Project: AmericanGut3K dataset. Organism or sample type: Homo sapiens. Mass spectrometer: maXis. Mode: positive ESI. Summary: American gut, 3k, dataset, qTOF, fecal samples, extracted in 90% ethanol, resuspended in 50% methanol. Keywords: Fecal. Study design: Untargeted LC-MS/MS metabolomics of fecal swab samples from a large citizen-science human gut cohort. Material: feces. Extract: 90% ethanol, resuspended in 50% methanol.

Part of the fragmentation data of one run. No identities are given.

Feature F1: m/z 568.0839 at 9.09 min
strong (>30%): 282.2783 310.3101 565.5671 566.5693
medium (5-30%): 117.0907 175.1328 281.2949 283.2804 299.3098 309.3264 311.3127 327.3364
weak (<5%): 227.2001 233.1765 300.3074 311.2817 328.3429 551.5214

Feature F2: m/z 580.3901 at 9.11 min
strong (>30%): 227.2010 255.2336 580.3884
medium (5-30%): 99.1146 133.0837 190.1446 204.1566 247.8297 262.2527 296.2618 299.2855 313.2016 367.1928 562.5272 569.9098 577.4145 577.8996 578.4126

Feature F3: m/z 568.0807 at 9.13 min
strong (>30%): 117.0909 282.2792 310.3108 311.3133 565.5688 566.5688
medium (5-30%): 175.1334 227.2055 233.1740 281.2945 283.2801 299.3044 309.3250 327.3378
weak (<5%): 108.0875 291.2142 300.3104 328.3409

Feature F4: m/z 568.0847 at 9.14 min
strong (>30%): 282.2784 310.3096 565.5645 566.5670
medium (5-30%): 117.0907 175.1345 233.1728 281.2963 283.2796 299.3057 300.3098 309.3223 311.3149 327.3362
weak (<5%): 115.0721 118.0946 146.1118 227.2072

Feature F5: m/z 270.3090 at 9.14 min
strong (>30%): 95.0842 97.1021

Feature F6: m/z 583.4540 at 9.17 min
strong (>30%): 583.4528
medium (5-30%): 117.0889 157.1054 175.1338 193.1969 215.1472 233.1783 247.1580 273.1816 282.2810 342.2128 409.6985 453.8286 561.2463 580.3978 580.5321 580.8987 581.4542

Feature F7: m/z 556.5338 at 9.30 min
strong (>30%): 538.5244 556.5335
medium (5-30%): 95.0839 99.0804 124.0856 171.1374 222.1365 227.2007 252.2679 270.2775 279.2287 312.2846 435.3477 520.5081 537.4095 539.5200 540.5254 554.4307

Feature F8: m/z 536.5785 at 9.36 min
strong (>30%): 282.2813 536.5795
medium (5-30%): 100.0771 117.0875 122.1083 139.1487 198.9112 236.2353 254.2474 264.2412 271.3133 281.2990 283.2710 284.3030 296.3304 518.5168 519.5015 534.5917

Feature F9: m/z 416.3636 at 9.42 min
strong (>30%): 151.0749 416.3630
medium (5-30%): 150.0682 152.0822 177.0887 191.1069 205.1278
weak (<5%): 115.0518 119.0852 121.0645 123.0783 137.0624 173.0934 187.1522 192.1157 219.1369 261.1921 414.2934

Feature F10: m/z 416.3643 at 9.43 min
strong (>30%): 151.0750 416.3651
medium (5-30%): 150.0661 152.0806 178.0897 191.1037 205.1252
weak (<5%): 85.0999 123.0832 127.1473 137.0986 164.0828 172.0826 176.0816 177.0881 201.1614 219.1401 414.2891

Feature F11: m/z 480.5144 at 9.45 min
strong (>30%): 98.9847 480.5163
medium (5-30%): 97.0991 131.0718 139.0066 193.1425 197.1435 199.1691 200.2065 211.2089 227.1969 267.1295 269.2180 437.2415 460.2848 463.4475 465.3915 477.4173

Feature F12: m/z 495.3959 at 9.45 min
strong (>30%): 98.9837
medium (5-30%): 116.9932 267.1685 435.3672
weak (<5%): 89.0601 268.1779 436.3625 457.3539

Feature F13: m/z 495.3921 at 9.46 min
strong (>30%): 98.9834
medium (5-30%): 116.9938 267.1755 435.3616
weak (<5%): 133.0848 203.1383 435.3175 436.3842 437.3862 457.3342

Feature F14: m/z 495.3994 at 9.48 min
strong (>30%): 98.9840
medium (5-30%): 116.9952 267.1702 435.3661 436.3641
weak (<5%): 268.1750 285.1820 478.4926

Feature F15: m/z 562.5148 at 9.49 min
strong (>30%): 264.2674 282.2787 310.3095 544.5130 559.3823 560.3788
medium (5-30%): 124.0911 167.1468 265.2743 279.2381 283.2827 309.3314 327.3403 394.2754 545.5193 546.5156 559.3337 560.3172

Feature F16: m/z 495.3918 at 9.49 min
strong (>30%): 98.9837
medium (5-30%): 267.1736 435.3599 436.3701
weak (<5%): 116.9965 187.1146

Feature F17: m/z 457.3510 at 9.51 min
strong (>30%): 97.1005 133.0956 179.1036 215.0883 277.2075 328.1766 411.1752 415.3052 416.3871 439.3949 455.3408

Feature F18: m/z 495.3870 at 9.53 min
strong (>30%): 98.9840 435.3607
medium (5-30%): 83.0859 116.9963 267.1713 436.3624
weak (<5%): 89.0598 255.1156 268.1697 285.1740 432.7104

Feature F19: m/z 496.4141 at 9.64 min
strong (>30%): 98.9828 267.1717 435.3573 494.5711
medium (5-30%): 99.9910 116.9895 181.1241 239.1507 254.9031 268.1601 270.3124 436.3684 437.2517 439.3947 449.3911 466.3913 487.2482 493.2217

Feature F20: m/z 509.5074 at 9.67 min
strong (>30%): 254.2484 282.2817 509.5077
medium (5-30%): 99.0831 111.0594 131.0666 226.2146 227.1985 227.2165 228.2021 250.2621 253.2641 255.2463 271.2755 281.2941 299.2935 466.3782 507.2769

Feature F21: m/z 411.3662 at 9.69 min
strong (>30%): 411.3622
medium (5-30%): 79.0547 83.0856 109.0642 121.0948 135.1177 157.1017 158.1587 185.1299 197.1337 204.0608 397.3371

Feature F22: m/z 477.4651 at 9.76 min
strong (>30%): 98.9845
medium (5-30%): 116.9864 140.0061 267.1642 296.2692 313.2165 397.9751 435.3619 436.3666 475.0648 475.1561 475.3412
weak (<5%): 165.0703 359.1864 460.2739

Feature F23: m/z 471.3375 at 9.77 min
strong (>30%): 99.1170 123.0780 151.1453 163.1337 169.1972 194.1040 211.2489 227.2010 253.1912 267.1705 293.2845 349.3396 363.3717 364.3566 433.4524 468.3442 468.3747 469.3189

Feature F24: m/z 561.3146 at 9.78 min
strong (>30%): 559.3785
medium (5-30%): 124.0865 165.1167 175.1422 243.2147 268.2865 282.2832 282.3209 310.2804 310.3040 324.3210 371.2375 405.7344 465.4231 515.3173 516.3227 558.0639 559.5153

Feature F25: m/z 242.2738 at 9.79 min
strong (>30%): 85.0995 185.0845 198.2228 226.1828

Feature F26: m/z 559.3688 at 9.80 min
strong (>30%): 87.0348 123.0539 124.0867 169.0490 170.1227 203.1351 233.1595 283.3276 516.1466 539.5215 556.3715 556.5250 557.3500 557.5267
medium (5-30%): 284.2985 371.2315 396.3841 458.2619

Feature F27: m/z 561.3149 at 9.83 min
strong (>30%): 559.3779
medium (5-30%): 124.0872 165.1298 559.5183
weak (<5%): 83.0489 228.2479 247.2348 265.2651 309.3253 310.3195 445.3719 457.2650 458.2618 480.4558 513.3599 516.3275 547.5251 558.6722

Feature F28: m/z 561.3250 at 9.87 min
strong (>30%): 559.3779 561.3257
medium (5-30%): 81.0706 245.2243 261.2237 279.2271 430.3295 515.3240 558.5176 558.9014 559.5120
weak (<5%): 374.9746 415.2422 469.3154 532.3487 546.5262

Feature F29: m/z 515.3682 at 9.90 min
strong (>30%): 120.0852 133.0639 221.1378 323.1136 371.2058 385.0721 431.3482 467.3502 469.3098 512.3752 512.5006 513.5137

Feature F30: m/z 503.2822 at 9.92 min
strong (>30%): 503.2852
medium (5-30%): 79.0525 184.0688 321.2867 354.2949 411.2786 437.2421 457.2724 458.2607 500.4026 501.3716 501.4757
weak (<5%): 133.0238 501.5115
